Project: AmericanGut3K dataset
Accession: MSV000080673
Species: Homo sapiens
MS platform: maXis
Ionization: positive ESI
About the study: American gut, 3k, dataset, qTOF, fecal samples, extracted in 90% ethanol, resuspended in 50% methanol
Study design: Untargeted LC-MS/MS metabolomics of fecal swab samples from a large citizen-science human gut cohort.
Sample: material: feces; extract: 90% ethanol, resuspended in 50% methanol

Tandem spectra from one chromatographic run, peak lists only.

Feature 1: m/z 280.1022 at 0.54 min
strong (>30%): 104.0528 133.0306 150.0574
medium (5-30%): 89.0575 122.0663 151.0557 216.0673 270.9098 273.9842 280.0997

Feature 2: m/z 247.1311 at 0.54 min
strong (>30%): 84.0434 118.0924 126.0428 130.0476 153.0578 174.9660 183.0296 185.0787 191.0963 231.0995

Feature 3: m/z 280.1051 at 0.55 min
strong (>30%): 150.0583
medium (5-30%): 84.0446 104.0537 130.0509 133.0312 216.0752 262.0781 280.1016
weak (<5%): 134.0328 219.9983

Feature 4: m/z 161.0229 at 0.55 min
strong (>30%): 81.0686 97.9697 105.0589 106.0669 127.0327 129.0665 134.0608 144.0428 148.0326 149.0168

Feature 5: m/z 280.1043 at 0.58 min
strong (>30%): 150.0584
medium (5-30%): 84.0452 104.0536 130.0512 133.0301 151.0607 168.0652 170.0630 262.0759 280.1058

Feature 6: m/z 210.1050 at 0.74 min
strong (>30%): 87.0448 103.0382 163.0954
medium (5-30%): 89.0579 103.0751 181.0967 187.0193 191.0893 195.1213 210.1067

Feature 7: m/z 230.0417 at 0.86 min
strong (>30%): 230.0420
medium (5-30%): 84.0845 115.9693 117.0620 165.1118 173.0964 173.9848 184.9566 206.9665 218.0455

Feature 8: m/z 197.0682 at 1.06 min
strong (>30%): 197.0649
medium (5-30%): 76.0672 111.0388 132.9774 137.0261 140.0448 156.9834 174.9871 176.0114 182.0421

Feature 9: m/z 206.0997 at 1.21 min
strong (>30%): 118.0671 146.0602 188.0713
medium (5-30%): 87.0376 141.0908 144.0817 147.0636 170.0572 172.9548 189.0692

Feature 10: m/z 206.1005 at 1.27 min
strong (>30%): 146.0608 188.0705
medium (5-30%): 118.0661 132.0809 147.0590 159.0901 189.0740
weak (<5%): 130.0662 142.0682 170.0588

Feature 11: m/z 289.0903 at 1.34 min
strong (>30%): 289.0862
medium (5-30%): 128.0692 201.8662 205.0107 230.1483 231.0796 233.8889 266.9633 287.1598
weak (<5%): 283.9131

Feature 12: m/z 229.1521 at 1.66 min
strong (>30%): 116.0719 229.1545
medium (5-30%): 85.0988 86.0958 128.0664 137.0592 145.9337 146.0873 184.9487 193.0759

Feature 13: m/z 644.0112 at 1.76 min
strong (>30%): 644.0141
medium (5-30%): 292.9991 386.6896 422.8202 422.9551 481.4080 484.0288 491.0486 562.0178 641.0141

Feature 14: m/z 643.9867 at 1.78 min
strong (>30%): 139.0692 186.9211 328.9300 339.2232 349.0226 455.4893 465.3730 532.0952 582.0410 597.4644

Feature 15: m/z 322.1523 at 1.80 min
strong (>30%): 164.0699 182.0788 303.1409 304.1496
medium (5-30%): 86.0604 198.1503 210.2322 214.0310 251.0845 277.0989

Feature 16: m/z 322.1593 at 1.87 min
strong (>30%): 303.1397
medium (5-30%): 160.0057 218.8693 251.0793 255.1515 256.9648 266.1501 269.9856 304.1463 306.8804

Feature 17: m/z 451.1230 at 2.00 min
strong (>30%): 451.1218
medium (5-30%): 135.0838 199.0382 261.0229 265.1137 293.0780 354.4073 365.7931 390.7973 393.1707

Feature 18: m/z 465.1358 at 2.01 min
strong (>30%): 465.1363
medium (5-30%): 145.0449 177.0597 265.1045 281.0616 317.9840 404.0485 404.9715 419.7134 420.0467

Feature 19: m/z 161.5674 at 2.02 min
strong (>30%): 126.0481 148.0572
medium (5-30%): 115.0051 119.0022 125.9641 127.0041 137.9596 139.0521

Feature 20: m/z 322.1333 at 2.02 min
strong (>30%): 320.1394
medium (5-30%): 262.1332
weak (<5%): 164.0319 259.0983 261.1298 263.1428 264.1417 265.0021 303.1392 320.0621

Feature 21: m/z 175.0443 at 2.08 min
strong (>30%): 155.0476 175.0446
medium (5-30%): 111.0215 125.9951 126.0444 133.0300 146.0412
weak (<5%): 98.0144 107.0165 161.0479

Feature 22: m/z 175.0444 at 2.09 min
strong (>30%): 175.0449
medium (5-30%): 133.0325 146.0441 155.0482
weak (<5%): 107.0176 115.0117 129.0294 133.9246 135.0435 172.0381

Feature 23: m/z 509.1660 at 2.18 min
strong (>30%): 509.1605
medium (5-30%): 226.1113 269.0342 275.8353 304.9867 327.1992 335.0216 391.0160 402.1997 418.1328

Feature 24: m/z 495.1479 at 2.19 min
strong (>30%): 495.1484
medium (5-30%): 109.0629 156.0743 193.0500 277.1019 287.1456 375.1970 470.0498 477.1649 493.1740

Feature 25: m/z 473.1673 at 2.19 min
strong (>30%): 393.2075 394.2184
medium (5-30%): 170.1243 248.8748 339.1288 347.1423 374.0761 388.2619 471.1484 471.1722

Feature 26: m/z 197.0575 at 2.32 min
strong (>30%): 146.0430 168.0570 197.0550
medium (5-30%): 120.0246 124.1044 139.0489 142.0394 155.0465 159.0472 179.1251

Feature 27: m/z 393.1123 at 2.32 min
strong (>30%): 393.1100
medium (5-30%): 177.0433 182.0658 217.0406 218.0146 335.1017 345.1895 363.0341 391.1789 391.2296

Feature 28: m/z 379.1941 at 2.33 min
strong (>30%): 377.1420
medium (5-30%): 319.1359 320.1386 379.1941
weak (<5%): 377.0760

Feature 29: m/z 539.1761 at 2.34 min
strong (>30%): 539.1743
medium (5-30%): 419.2298 420.2182 437.2347
weak (<5%): 239.0905 263.1063 287.1531 438.2513 537.1843 537.2387

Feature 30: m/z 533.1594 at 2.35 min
strong (>30%): 437.2351
medium (5-30%): 233.0664 251.0764 438.2346 453.2050 531.2132 533.1603
weak (<5%): 233.0101 451.2186 454.2342
